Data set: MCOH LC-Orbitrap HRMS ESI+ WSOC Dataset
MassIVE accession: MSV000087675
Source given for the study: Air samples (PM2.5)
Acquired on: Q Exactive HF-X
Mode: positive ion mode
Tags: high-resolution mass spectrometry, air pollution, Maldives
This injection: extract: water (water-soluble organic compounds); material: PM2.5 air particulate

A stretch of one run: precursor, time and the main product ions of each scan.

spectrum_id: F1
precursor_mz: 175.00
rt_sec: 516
51.0232, 289
53.0388, 259
55.0181, 199
55.0545, 476
58.0653, 215
62.9291, 394
63.9287, 258
65.0386, 319
67.0543, 382
69.0699, 195
70.0287, 363
71.0491, 209
72.0443, 228
73.0759, 276
79.0017, 195
79.0589, 455
81.0771, 605
83.0929, 433
91.0593, 507
93.0740, 455
95.0533, 637
95.0897, 402
97.0680, 999
99.0473, 278
102.0935, 705
105.0710, 265
107.0866, 346
109.0647, 351
111.0439, 195
114.0548, 951
118.0861, 368
123.0803, 327
134.0962, 201
138.9925, 508
140.9907, 240
163.0179, 238

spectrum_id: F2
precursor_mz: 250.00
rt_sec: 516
53.0388, 70
55.0545, 47
59.0605, 999
65.0386, 102
67.0543, 58
69.9923, 214
70.0287, 151
77.0408, 61
79.0589, 87
81.0771, 63
87.0499, 90
89.0657, 116
91.0593, 164
93.0740, 81
95.0533, 135
95.0897, 41
97.0680, 68
99.0473, 73
105.0458, 56
105.0710, 43
107.0866, 45
109.0647, 47
111.0803, 59
113.0344, 289
113.0595, 43
114.0548, 186
115.0541, 67
119.0854, 42
121.0646, 45
128.0619, 41
135.0802, 53
163.0179, 39
180.0445, 40
182.0558, 145
200.0662, 187
244.0924, 285

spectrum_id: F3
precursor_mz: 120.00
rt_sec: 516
50.0154, 88
51.0232, 78
53.0388, 119
55.0181, 137
55.0545, 298
56.0497, 62
58.0289, 60
58.0653, 470
59.0731, 342
60.0445, 999
62.9291, 107
65.0386, 162
67.0543, 267
69.0335, 62
69.0699, 137
71.0491, 191
79.0589, 297
80.0542, 140
81.0771, 196
82.0724, 89
91.0593, 315
93.0740, 73
95.0533, 187
95.0897, 82
96.0486, 81
96.0850, 80
97.0680, 77
100.0790, 120
105.0458, 91
105.0710, 99
109.0521, 133
109.0759, 61
110.0599, 323
110.0836, 62
114.0912, 201
118.0861, 268

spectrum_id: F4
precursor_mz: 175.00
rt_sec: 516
51.0232, 264
53.0388, 291
55.0181, 200
55.0544, 466
58.0653, 221
62.9291, 335
63.9286, 270
65.0386, 391
67.0542, 407
70.0287, 362
71.0491, 227
72.0443, 501
73.0759, 292
79.0017, 195
79.0589, 464
81.0771, 617
83.0929, 443
91.0592, 513
93.0740, 449
95.0533, 669
95.0897, 429
97.0679, 999
98.9785, 200
99.0473, 324
102.0935, 750
105.0709, 253
107.0865, 351
109.0646, 379
111.0439, 209
114.0548, 810
118.0860, 351
123.0802, 343
134.0961, 201
138.9925, 501
140.9906, 226
163.0178, 208

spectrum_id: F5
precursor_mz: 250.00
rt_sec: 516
53.0388, 94
55.0181, 48
55.0544, 53
59.0605, 999
65.0386, 105
67.0542, 61
69.9923, 214
70.0287, 135
77.0408, 64
79.0589, 101
81.0771, 50
87.0499, 78
89.0656, 112
91.0593, 163
93.0740, 76
95.0533, 128
95.0897, 45
97.0680, 55
99.0472, 58
101.0619, 46
105.0458, 61
105.0709, 45
109.0646, 38
111.0803, 57
113.0344, 256
114.0548, 140
115.0541, 74
119.0854, 41
121.0646, 47
123.0803, 41
128.0619, 43
135.0802, 42
163.0750, 38
182.0557, 132
200.0662, 177
244.0923, 233

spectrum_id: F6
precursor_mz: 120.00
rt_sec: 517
50.0154, 90
51.0232, 80
53.0024, 58
53.0388, 139
55.0181, 117
55.0544, 305
56.0497, 64
58.0289, 78
58.0653, 436
59.0731, 310
60.0445, 999
62.9291, 68
63.9286, 60
65.0386, 158
67.0543, 256
69.0699, 158
71.0491, 183
79.0589, 288
80.0542, 128
81.0771, 180
82.0724, 84
91.0593, 286
93.0740, 66
95.0533, 158
95.0897, 81
96.0486, 73
96.0850, 86
97.0680, 79
97.0792, 60
100.0789, 117
105.0458, 83
105.0709, 94
109.0520, 132
110.0599, 265
114.0912, 199
118.0861, 223

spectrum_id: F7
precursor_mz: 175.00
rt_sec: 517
51.0232, 270
53.0388, 283
55.0181, 206
55.0545, 481
58.0653, 231
62.9291, 419
63.9287, 265
64.9273, 201
65.0386, 386
67.0543, 365
70.0287, 460
71.0491, 236
72.0443, 993
73.0759, 317
77.0408, 179
79.0589, 480
81.0771, 688
83.0929, 425
91.0593, 480
93.0740, 402
95.0533, 672
95.0897, 428
97.0680, 999
99.0473, 353
102.0935, 780
105.0710, 260
107.0866, 338
109.0647, 457
111.0439, 180
114.0548, 815
118.0861, 344
123.0803, 358
134.0962, 216
138.9925, 459
140.9907, 225
163.0179, 245

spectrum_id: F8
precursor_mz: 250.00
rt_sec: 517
53.0388, 84
55.0181, 51
55.0545, 57
59.0605, 999
65.0386, 113
67.0542, 61
69.9923, 227
70.0287, 142
77.0408, 62
79.0589, 100
81.0771, 57
87.0499, 71
89.0656, 104
91.0593, 161
93.0740, 79
95.0533, 130
95.0897, 45
97.0680, 64
99.0473, 73
101.0619, 55
105.0458, 59
105.0710, 50
107.0866, 42
109.0647, 43
111.0803, 58
113.0344, 320
113.0595, 41
114.0548, 125
115.0541, 75
121.0646, 53
123.0803, 42
128.0619, 40
135.0802, 43
182.0558, 136
200.0662, 179
244.0924, 254

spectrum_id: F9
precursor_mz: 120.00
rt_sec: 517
50.0154, 98
51.0232, 79
53.0025, 69
53.0388, 130
55.0181, 128
55.0545, 335
56.0497, 75
58.0653, 515
59.0731, 337
60.0445, 999
62.9291, 109
65.0386, 190
67.0543, 271
69.0699, 165
71.0491, 211
79.0589, 322
80.0542, 143
81.0771, 205
82.0725, 83
84.0873, 68
91.0593, 316
93.0740, 72
95.0533, 169
95.0897, 93
96.0487, 83
96.0850, 92
97.0680, 87
97.0792, 69
100.0790, 118
105.0457, 90
105.0710, 100
109.0521, 143
109.0759, 65
110.0599, 302
114.0912, 233
118.0861, 276

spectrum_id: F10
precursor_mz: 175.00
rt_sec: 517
51.0232, 158
53.0388, 175
55.0181, 106
55.0545, 278
58.0653, 131
62.9291, 227
63.9287, 134
64.9273, 106
65.0386, 230
67.0543, 212
70.0287, 330
71.0491, 147
72.0443, 999
73.0759, 177
79.0017, 113
79.0589, 288
81.0771, 405
83.0929, 240
91.0593, 290
93.0740, 245
95.0533, 331
95.0897, 244
97.0680, 574
98.9786, 123
99.0473, 211
102.0936, 439
105.0710, 161
107.0866, 189
109.0647, 275
111.0439, 117
114.0548, 466
118.0861, 201
123.0803, 201
134.0962, 127
138.9926, 192
163.0179, 134

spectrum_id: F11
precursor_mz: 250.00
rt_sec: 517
51.0232, 42
53.0388, 93
55.0181, 45
55.0545, 58
59.0605, 999
65.0386, 116
67.0542, 56
69.9923, 218
70.0287, 128
77.0408, 56
79.0589, 108
81.0771, 55
87.0499, 70
89.0656, 97
91.0593, 172
93.0740, 72
95.0533, 139
95.0897, 46
97.0680, 64
99.0473, 75
101.0619, 55
105.0458, 61
105.0709, 42
107.0866, 44
109.0646, 53
111.0803, 57
113.0344, 262
113.0595, 40
114.0548, 103
115.0541, 73
121.0646, 48
123.0803, 46
135.0802, 42
182.0558, 126
200.0662, 163
244.0924, 258

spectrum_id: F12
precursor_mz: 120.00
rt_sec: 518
50.0154, 78
51.0232, 91
53.0025, 66
53.0388, 140
55.0181, 124
55.0545, 312
58.0289, 71
58.0653, 478
59.0731, 341
60.0445, 999
62.9292, 75
65.0386, 170
67.0543, 288
69.0699, 189
71.0491, 179
79.0589, 346
80.0542, 150
81.0771, 174
82.0724, 95
84.0874, 64
91.0593, 298
93.0740, 69
95.0533, 158
95.0897, 84
96.0486, 67
96.0850, 93
97.0680, 88
97.0792, 68
100.0789, 97
105.0458, 84
105.0710, 102
109.0521, 146
110.0599, 288
113.1071, 62
114.0912, 246
118.0861, 252
